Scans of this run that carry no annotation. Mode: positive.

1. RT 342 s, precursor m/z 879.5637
879.5648	1000
877.5277	176
215.1241	153
875.5276	127
307.2621	84
876.5261	65
876.6074	64
361.2380	60
133.0847	56
867.0149	56
343.2112	49
877.0240	49
141.0924	48
392.7558	48

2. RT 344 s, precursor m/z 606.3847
307.2623	1000
603.3463	739
603.8624	677
604.3604	557
215.1272	487
133.0841	438
426.3289	411
428.3282	398
300.2874	394
603.3994	385
444.3301	376
177.1111	358
585.3887	336
119.0865	323

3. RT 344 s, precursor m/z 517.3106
517.3184	1000
184.0748	896
515.3554	307
514.8136	268
307.2593	258
514.3018	170
515.2933	161
123.0457	140
321.2436	134
125.0022	131
87.0439	125
79.0508	122
184.0447	122
481.2605	115

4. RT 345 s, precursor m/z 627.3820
627.3801	1000
624.0278	696
316.2820	373
625.3676	302
307.2617	271
625.8654	170
624.3538	149
624.8793	147
133.0832	140
607.9024	123
607.3683	119
625.0363	114
269.1499	95
591.3688	94

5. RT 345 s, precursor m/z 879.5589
879.5635	1000
877.5370	128
877.4887	71
876.4630	70
215.1292	69
876.5234	65
875.5388	57
875.6199	39
133.0832	37
559.3247	37
227.1262	36
781.5276	36
876.4102	36
449.3004	36

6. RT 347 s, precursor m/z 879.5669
879.5655	1000
877.5510	92
875.5359	86
876.5421	76
781.5231	61
307.2679	44
782.5247	38
199.1299	33
877.4333	29
767.4540	26
875.6108	24
472.3187	23
875.9987	22
117.0688	21

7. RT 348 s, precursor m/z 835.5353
835.5378	1000
833.5260	153
832.5085	107
737.5048	88
833.4227	88
832.4645	72
833.4607	65
831.5115	62
738.5008	47
215.1216	40
307.2612	39
720.4449	39
832.0124	39
833.9731	38

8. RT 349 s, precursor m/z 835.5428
835.5383	1000
831.5085	156
833.5333	132
833.4832	114
737.4994	86
177.1144	74
833.4311	68
227.1176	56
89.0583	52
832.5303	49
832.9877	46
215.1300	46
245.1398	46
657.3928	46

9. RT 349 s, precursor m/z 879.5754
877.5441	1000
215.1277	716
876.5258	710
876.4998	563
133.0855	510
875.4968	463
875.5358	447
307.2643	442
265.1546	347
781.5457	305
876.5981	279
877.8641	279
227.1270	274
87.0428	268

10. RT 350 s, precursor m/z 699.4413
699.4426	1000
697.3806	378
697.4317	378
696.4089	259
605.4296	234
697.9082	232
101.0585	202
215.1247	171
307.2721	132
199.1330	129
133.0839	127
291.1598	124
89.0597	117
373.2422	117

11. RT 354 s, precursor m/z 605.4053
425.3394	1000
605.4104	765
426.3416	521
323.2601	361
603.3817	280
239.1680	131
602.3625	125
133.0835	106
427.3430	93
432.2481	81
409.3389	79
556.8625	79
587.3247	79
153.0906	77

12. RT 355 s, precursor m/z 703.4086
701.4509	1000
703.4057	464
701.3826	405
184.0709	276
700.4263	260
215.1257	184
277.1548	178
699.9146	174
354.2365	168
634.6947	168
700.4729	168
359.2308	161
159.1155	158
139.0716	155

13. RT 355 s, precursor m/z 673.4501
673.4485	1000
670.4060	260
671.4131	164
670.9023	74
307.2625	48
671.9080	42
669.4056	36
89.0591	35
323.2571	35
171.1029	34
655.4169	34
375.1979	27
653.4056	27
670.3500	24

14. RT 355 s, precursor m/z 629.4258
629.4263	1000
626.3779	188
626.8802	146
627.3906	94
89.0586	79
133.0841	69
323.2598	60
307.2607	48
223.1437	27
389.6917	26
626.4380	26
109.1031	25
332.8599	25
613.8889	24

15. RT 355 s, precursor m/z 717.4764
717.4757	1000
714.4346	253
715.4362	181
713.4467	98
307.2599	83
714.9074	71
121.1002	60
215.1284	52
370.2183	43
308.2619	43
421.2313	40
715.9218	39
199.1316	38
221.1353	38

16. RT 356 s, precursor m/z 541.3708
541.3723	1000
539.3201	122
538.3263	89
307.2619	40
538.8129	29
227.1305	27
139.0732	16
323.2661	13
263.2340	13
175.1488	12
507.3669	12
133.0972	11
213.1153	10
279.2083	10

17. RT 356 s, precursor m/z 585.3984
585.3988	1000
582.3546	105
582.8505	75
583.3492	66
307.2640	36
89.0608	19
583.8609	17
323.2548	15
121.0976	14
133.0901	13
179.1498	13
582.2831	13
277.1490	12
279.2249	10

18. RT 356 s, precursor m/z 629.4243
629.4227	1000
626.3864	144
627.4088	100
627.3710	91
626.8805	84
323.2630	50
133.0832	30
625.3928	28
626.3179	26
199.1128	23
227.1312	23
163.0742	22
307.2574	22
265.1588	21

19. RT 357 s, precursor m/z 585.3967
585.3971	1000
582.3726	178
583.3738	91
582.8486	66
558.0125	57
583.3258	45
323.2555	44
307.2613	29
177.1098	28
133.0916	25
183.1372	24
583.8964	23
583.8438	23
583.2861	22

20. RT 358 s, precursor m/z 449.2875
449.2895	1000
447.3497	136
307.2657	134
133.0929	112
185.1210	107
180.9978	102
337.1599	102
123.1187	87
323.2530	87
169.1358	85
342.2644	85
210.0947	83
211.1029	83
280.0655	83

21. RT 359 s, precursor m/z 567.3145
567.3169	1000
423.1991	113
565.2880	68
177.1134	66
565.3246	60
89.0577	57
371.2404	57
379.2125	55
565.3763	50
564.3276	47
133.0912	46
197.0789	45
307.1011	43
103.0626	40

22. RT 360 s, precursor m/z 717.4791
717.4726	1000
715.4448	150
714.4596	83
307.2635	65
715.3723	46
259.1543	43
227.1278	38
133.0829	37
319.1928	36
147.1155	35
265.1538	34
401.2138	33
714.9254	33
215.1335	30

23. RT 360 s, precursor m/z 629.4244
629.4248	1000
627.3990	111
307.2649	73
626.4006	61
626.3474	43
626.8698	29
441.3081	21
105.0691	21
161.1339	19
315.1324	17
133.0958	16
221.1532	16
215.1276	16
324.2028	14

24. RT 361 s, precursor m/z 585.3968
585.3969	1000
582.3563	70
583.3780	57
307.2639	33
133.0834	32
582.8516	29
145.0873	24
558.0244	22
342.2962	19
287.1446	18
81.0705	17
424.3445	16
227.1963	11
510.2966	11

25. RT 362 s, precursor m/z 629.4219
629.4218	1000
627.3956	177
626.3962	110
307.2597	84
89.0589	54
133.0811	47
627.3483	40
625.8840	34
626.8767	31
185.1209	31
119.0867	29
203.1038	28
626.3349	28
173.1296	27

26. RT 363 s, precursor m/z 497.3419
497.3447	1000
495.3280	122
494.3106	51
307.2628	45
184.0747	41
495.3778	34
125.0951	32
227.2011	25
89.0588	20
415.1762	18
441.3423	18
155.0696	17
350.1618	16
131.0893	15

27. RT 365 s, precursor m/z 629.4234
629.4236	1000
627.3814	86
627.4217	53
627.8820	43
626.3702	41
307.2682	36
626.8785	29
609.4127	26
626.4192	25
591.4261	21
89.0588	18
90.0661	17
449.3014	17
193.1208	17

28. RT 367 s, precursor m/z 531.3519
531.3520	1000
529.3177	274
513.3444	114
529.3752	106
371.2402	92
387.2394	84
529.8177	70
369.2293	55
227.1282	54
514.3474	42
343.2501	38
125.0944	34
245.1353	34
201.1494	32

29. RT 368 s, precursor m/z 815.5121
815.5124	1000
811.5626	46
813.4838	38
133.0869	31
184.0747	28
89.0599	28
729.4193	26
307.2630	25
812.4575	25
812.5496	22
215.1288	22
199.1303	18
813.9866	16
243.1257	15

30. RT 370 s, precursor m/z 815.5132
815.5133	1000
811.5590	35
729.4015	34
812.5630	20
813.4866	17
812.4739	11
730.4095	11
215.1285	11
551.2996	9
307.2663	8
813.5773	8
463.2513	8
813.0020	7
743.4174	7

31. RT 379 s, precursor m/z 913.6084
913.6075	1000
909.6533	46
910.6546	20
89.0582	10
911.6560	9
133.0867	8
911.5828	6
909.5316	5

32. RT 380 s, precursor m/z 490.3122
490.3106	1000
487.3610	656
488.3627	299
487.3060	187
89.0615	174
487.8058	136
133.0837	107
177.1120	71
221.1400	51
199.1263	48
85.0995	45
395.2285	43
479.3137	38
323.2564	36

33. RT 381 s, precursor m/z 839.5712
839.5699	1000
837.5535	27
835.6163	22
836.6253	13
133.0850	11
836.5400	11
781.5300	8
215.1266	6
177.1125	5
818.5746	5

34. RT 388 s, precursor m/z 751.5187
751.5184	1000
748.5696	8

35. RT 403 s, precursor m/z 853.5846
853.5853	1000
849.6241	19
851.5319	17
849.5466	16
850.6500	16
323.2634	12
89.0592	12
227.1283	9
850.4933	8
317.2909	8
449.4171	7
283.2592	7
415.2318	7
185.1010	7

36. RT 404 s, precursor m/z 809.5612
809.5595	1000
806.6104	23
805.6037	19
807.5522	17
807.4849	14
807.6071	13
133.0888	12
806.5651	12
805.5195	10
309.1899	8
355.2776	8
790.9746	7
806.4686	7
325.2716	7

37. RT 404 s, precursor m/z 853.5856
853.5851	1000
849.6351	25
851.5723	25
850.6338	15
184.0739	11
850.5452	10
849.4734	10
851.4951	9
414.2657	8
279.2024	8
147.1076	7
850.5022	7
215.1043	6
851.6394	6

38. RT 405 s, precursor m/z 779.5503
779.5496	1000
775.4928	46
775.9877	43
776.4863	33
777.5437	31
270.3138	22
777.4865	19
775.5975	18
133.0868	8
776.0844	8
777.0068	8
200.1313	7
776.5957	7
135.1166	7

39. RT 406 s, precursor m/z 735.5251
735.5220	1000
731.9691	88
732.4688	51
733.4985	28
733.4500	25
133.0849	22
89.0595	18
732.9703	14
177.1118	12
733.4080	12
732.5854	11
309.1984	10
731.5627	9
731.4771	7

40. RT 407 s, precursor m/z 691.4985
691.4965	1000
687.9434	139
688.4428	113
688.9460	74
687.4401	46
689.4717	36
89.0594	32
133.0842	27
688.5568	14
689.9365	12
283.2610	10
134.0933	9
137.0952	9
187.1120	9

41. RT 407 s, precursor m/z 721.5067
721.5073	1000
89.0595	17
719.4873	16
718.4810	14
719.4301	13
215.1320	12
133.0858	9
718.5553	9
184.0717	8
307.2651	8
717.9588	7
719.9362	7
113.1361	6
221.1431	6

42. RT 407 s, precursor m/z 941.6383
941.6391	1000
937.6851	35
938.6530	14
938.6796	14
939.6235	12
938.6065	10
325.2691	10
89.0582	9
133.0814	6
323.2589	6
938.5558	6
937.6096	5

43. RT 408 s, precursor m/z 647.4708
647.4709	1000
643.9169	212
644.4165	151
644.9205	53
645.4232	33
177.1140	32
89.0587	31
85.1017	18
133.0849	15
283.2583	14
643.4116	12
221.1420	11
270.3226	10
183.2098	9

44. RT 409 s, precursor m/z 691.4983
691.4965	1000
687.9442	113
688.4437	84
689.4798	31
688.9438	29
133.0845	18
689.4320	18
687.4399	14
283.2626	10
199.1337	10
89.0608	9
313.2550	9
689.9152	7
134.0874	7

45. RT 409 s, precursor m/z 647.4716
647.4703	1000
643.9158	212
644.4185	154
645.4525	45
644.9161	34
89.0578	26
133.0872	24
643.4173	15
645.3870	11
183.2103	10
549.3309	9
323.2587	9
184.0722	9
85.1047	9

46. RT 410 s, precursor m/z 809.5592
809.5598	1000
805.6047	11
807.5018	10
806.6199	9
807.6180	7
806.5151	7
184.0753	7
89.0618	6
806.0197	5

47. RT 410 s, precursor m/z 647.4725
647.4713	1000
643.9169	201
644.4179	124
644.9174	45
89.0585	30
645.4506	24
133.0867	22
645.3932	17
643.4146	16
644.5219	12
177.1159	12
183.2159	9
283.2600	8
284.2718	7

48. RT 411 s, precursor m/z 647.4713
647.4706	1000
643.9147	191
644.4150	81
283.2615	33
644.9180	25
645.4310	23
643.4103	11
284.2673	11
87.0434	11
133.0863	9
184.0754	8
89.0619	7
639.4167	7
645.3760	7

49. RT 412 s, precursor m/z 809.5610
809.5593	1000
805.6064	23
806.6074	16
805.5158	12
807.5469	7
133.0874	7
807.4659	5

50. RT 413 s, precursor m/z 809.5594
809.5595	1000
805.6038	15
807.5400	9
806.6002	7
807.4602	6
177.1082	6
806.6326	5

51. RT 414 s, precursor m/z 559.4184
559.4175	1000
556.3663	119
283.2640	47
555.8623	42
133.0861	41
89.0586	34
556.8674	33
557.3925	24
177.1114	16
85.0998	13
335.2911	13
102.0679	13
555.3609	12
286.2170	11

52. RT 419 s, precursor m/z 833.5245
833.5171	1000
283.2634	448
831.5435	240
831.0329	228
284.2655	130
831.5993	112
177.1140	110
133.0850	109
89.0598	97
309.1895	37
144.0778	28
830.5139	25
285.2762	24
221.1373	22

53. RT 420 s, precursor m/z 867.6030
867.6020	1000
863.5679	40
864.5708	22
865.5704	17
864.6508	8
309.2776	7
864.0108	6
864.4734	6

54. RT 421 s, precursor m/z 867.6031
867.6012	1000
863.5751	40
864.5732	31
863.6501	15
864.6519	14
865.5555	13
89.0599	9
865.6472	6

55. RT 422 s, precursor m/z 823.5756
823.5754	1000
820.5533	21
819.5417	21
821.5482	12
819.6212	9
133.0870	8
820.6203	7
283.2601	6

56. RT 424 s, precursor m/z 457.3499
457.3497	1000
455.3501	191
437.3349	27
439.3584	19
421.3447	15
89.0585	10
147.1150	7
133.0867	6
419.3317	6
422.3463	6
131.0846	6
403.3368	6
441.3481	6
419.3588	6

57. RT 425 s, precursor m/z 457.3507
457.3498	1000
455.3510	162
439.3581	55
421.3498	42
173.1336	12
437.3365	12
422.3497	11
145.1000	10
175.1472	9
133.0864	9
257.2266	9
233.1572	9
111.1194	7
191.1475	7

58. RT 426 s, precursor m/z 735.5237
735.5233	1000
732.4967	28
731.4919	18
733.5021	16
733.4461	12
732.5665	8
133.0847	7
89.0600	6

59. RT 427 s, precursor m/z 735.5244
735.5231	1000
732.5013	28
733.5011	20
731.4995	15
733.4634	13
89.0590	8
732.5653	5

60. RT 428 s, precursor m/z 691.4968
691.4969	1000
688.4651	22
689.4781	14
687.4675	13
689.4335	11
133.0844	7
372.3483	6
89.0605	6

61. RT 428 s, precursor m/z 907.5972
907.5977	1000
309.2781	17
89.0594	17
905.5732	15
310.2806	12
904.6642	11
133.0861	8
903.6664	8
85.0997	7
903.6434	7
904.5801	6
625.3408	6
903.5652	6
499.3080	6

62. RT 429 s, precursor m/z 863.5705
863.5707	1000
89.0605	16
861.5632	15
133.0867	13
309.2756	13
310.2853	12
581.3159	12
860.5739	10
171.0998	8
801.5892	8
862.0162	6
859.6318	6
861.4750	6
301.2701	6

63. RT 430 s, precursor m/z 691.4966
691.4965	1000
688.4689	47
689.4659	19
687.4664	11
89.0576	8

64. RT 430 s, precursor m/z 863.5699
863.5695	1000
89.0594	20
133.0845	19
309.2832	17
861.5367	15
177.1173	14
860.6302	11
801.5928	9
581.3115	9
199.1338	9
859.6262	8
861.6056	8
215.1281	7
310.2798	7

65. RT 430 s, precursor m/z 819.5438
819.5441	1000
89.0591	21
184.0727	21
537.2948	20
817.5250	11
798.5778	10
310.2797	10
815.4905	9
815.5801	8
309.2793	8
127.1523	8
99.1183	7
213.2198	6
285.2732	6

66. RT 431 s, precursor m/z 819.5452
819.5445	1000
184.0722	27
309.2764	17
133.0831	16
89.0594	14
817.5329	13
816.5083	9
177.1136	9
310.2847	9
537.2825	8
420.3183	8
817.9937	7
757.5720	7
816.0277	7

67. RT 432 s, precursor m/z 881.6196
881.6180	1000
309.2795	51
877.5449	50
878.5503	36
879.5848	21
877.6491	17
133.0840	12
878.6627	12
283.2603	9
89.0596	7
819.5424	7
879.0270	6
467.3892	6
718.3553	5

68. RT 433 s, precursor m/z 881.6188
881.6179	1000
877.5596	43
878.5571	29
879.5546	27
309.2781	26
877.6620	18
878.6713	9
297.2803	8
820.5453	8
879.5043	7
283.2599	7
221.1387	6
89.0570	6
293.2096	6

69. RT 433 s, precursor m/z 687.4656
687.4650	1000
89.0595	36
329.3082	32
685.4284	30
309.2830	29
85.1003	26
283.2679	24
684.4265	21
133.0852	20
95.0836	18
669.5096	15
685.9351	14
103.0749	14
405.2066	14

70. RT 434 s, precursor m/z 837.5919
837.5903	1000
833.5211	28
834.5252	19
833.6410	16
309.2731	15
835.5792	12
835.5333	9
184.0778	9
779.5552	8
283.2658	7
834.6219	7
307.2678	7
835.6418	7
351.2460	6

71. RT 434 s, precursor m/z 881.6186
881.6179	1000
877.6664	24
309.2801	21
877.5684	20
879.5533	17
878.6578	15
878.5206	12
878.5698	10
133.0873	10
215.1267	7
523.3909	6
880.0356	5
879.6589	5

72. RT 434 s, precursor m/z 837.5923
837.5900	1000
835.5776	26
833.5245	20
834.5262	19
835.5185	15
834.6373	11
833.6426	10
834.0236	10
184.0728	9
133.0862	9
309.2780	9
835.6775	5
98.9851	5

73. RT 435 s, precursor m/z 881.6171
881.6164	1000
877.5470	29
879.5741	23
878.5414	15
879.5229	13
877.6763	13
309.2778	11
879.6663	9
283.2600	9
878.6716	8
89.0610	7
184.0724	6
131.0859	5

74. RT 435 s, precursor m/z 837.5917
837.5907	1000
835.5792	16
309.2850	15
833.5323	15
835.5349	12
833.6462	10
834.5452	10
184.0708	9
833.4817	8
89.0593	6
834.0276	5

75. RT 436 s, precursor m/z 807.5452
807.5457	1000
804.5175	17
803.5863	16
283.2664	15
284.2658	14
805.5561	14
805.5080	10
551.3005	10
184.0732	9
804.5836	8
89.0591	7
177.1118	7
806.0127	6
309.2794	6

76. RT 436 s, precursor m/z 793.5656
793.5662	1000
309.2805	20
791.4758	17
791.5297	16
789.5033	14
790.5271	13
790.4947	11
283.2652	9
790.4549	8
789.6232	7
790.0071	6
89.0593	6
133.0863	6
125.0964	6

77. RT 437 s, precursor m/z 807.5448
807.5446	1000
804.5092	15
803.5925	15
551.3063	12
805.0168	12
283.2634	11
804.5894	9
284.2664	9
805.5190	7
805.5703	6
184.0723	5

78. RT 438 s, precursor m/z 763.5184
763.5181	1000
283.2628	16
284.2673	11
507.2755	9
760.5686	8
759.5653	8

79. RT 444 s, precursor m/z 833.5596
833.5601	1000
829.6057	14
310.2858	14
830.6168	11
309.2765	10
551.2977	9
831.4972	8
831.6181	6
83.0805	6
831.5475	6
133.0869	6
184.0727	5
552.3021	5

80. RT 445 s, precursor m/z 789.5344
789.5340	1000
310.2835	18
309.2801	17
785.5840	12
507.2809	12
786.5885	9
133.0860	5

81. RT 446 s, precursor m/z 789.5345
789.5335	1000
309.2796	23
310.2812	15
507.2807	15
785.5861	11
133.0857	10
787.5153	10
786.5918	8
311.2889	8
177.1140	7
283.2575	6
89.0590	6
271.2638	6

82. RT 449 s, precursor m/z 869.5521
869.5452	1000
311.2950	276
867.5710	209
867.0662	203
312.2971	84
865.5967	54
866.5931	36
133.0855	34
89.0604	26
177.1109	20
866.5437	18
144.0772	17
221.1408	17
166.0888	12

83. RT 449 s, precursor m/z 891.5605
891.5586	1000
311.2949	333
889.5856	164
889.0812	154
312.2977	94
887.5687	42
89.0592	41
858.5557	37
177.1118	37
888.5585	36
133.0871	32
859.0563	32
309.2805	25
188.1036	21

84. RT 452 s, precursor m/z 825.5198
825.5201	1000
311.2941	295
823.5412	172
823.0432	145
821.5721	74
312.2989	71
822.5614	62
133.0847	40
177.1131	28
793.0136	22
792.5151	18
89.0575	17
221.1397	17
793.5192	14

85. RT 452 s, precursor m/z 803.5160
803.5054	1000
311.2941	385
801.0256	156
801.5275	130
312.2981	82
133.0866	40
89.0600	39
177.1126	25
792.5151	13
799.5485	12
800.5053	12
221.1386	11
313.2985	11
243.1497	10

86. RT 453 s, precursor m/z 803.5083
803.5062	1000
311.2943	306
801.0298	184
801.5313	180
312.3002	79
133.0852	26
177.1131	25
89.0600	20
221.1359	13
793.5156	12
770.5015	12
793.0191	12
309.2806	9
333.1851	9

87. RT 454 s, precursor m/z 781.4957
781.4929	1000
311.2952	293
779.0154	173
779.5147	167
312.2980	60
777.5328	48
778.5402	40
177.1136	31
133.0853	30
89.0601	27
778.4774	23
309.2802	20
771.0031	18
770.5029	14

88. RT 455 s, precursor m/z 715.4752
311.2942	1000
312.2979	287
712.9734	244
713.4781	203
89.0594	134
133.0867	121
177.1115	107
221.1382	79
712.4481	55
124.0806	40
102.0672	39
309.2733	33
199.1281	32
155.1015	31

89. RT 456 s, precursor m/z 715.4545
715.4532	1000
311.2945	263
712.9736	166
713.4760	139
312.2970	61
177.1128	31
133.0852	30
89.0590	29
704.4627	25
712.4452	19
704.9642	18
221.1394	17
265.1618	13
243.1517	11

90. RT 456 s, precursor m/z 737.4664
737.4661	1000
311.2955	208
735.4899	164
734.9898	162
734.5123	90
733.5109	79
312.3000	43
309.2789	26
133.0847	25
726.4755	21
726.9661	20
734.4524	17
89.0580	15
704.9636	14

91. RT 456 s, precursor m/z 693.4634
311.2947	1000
312.2998	266
691.4633	218
690.9558	187
133.0855	136
177.1122	117
89.0590	109
690.4818	85
691.9604	69
221.1369	64
682.4540	56
690.4307	55
243.1509	52
265.1634	48
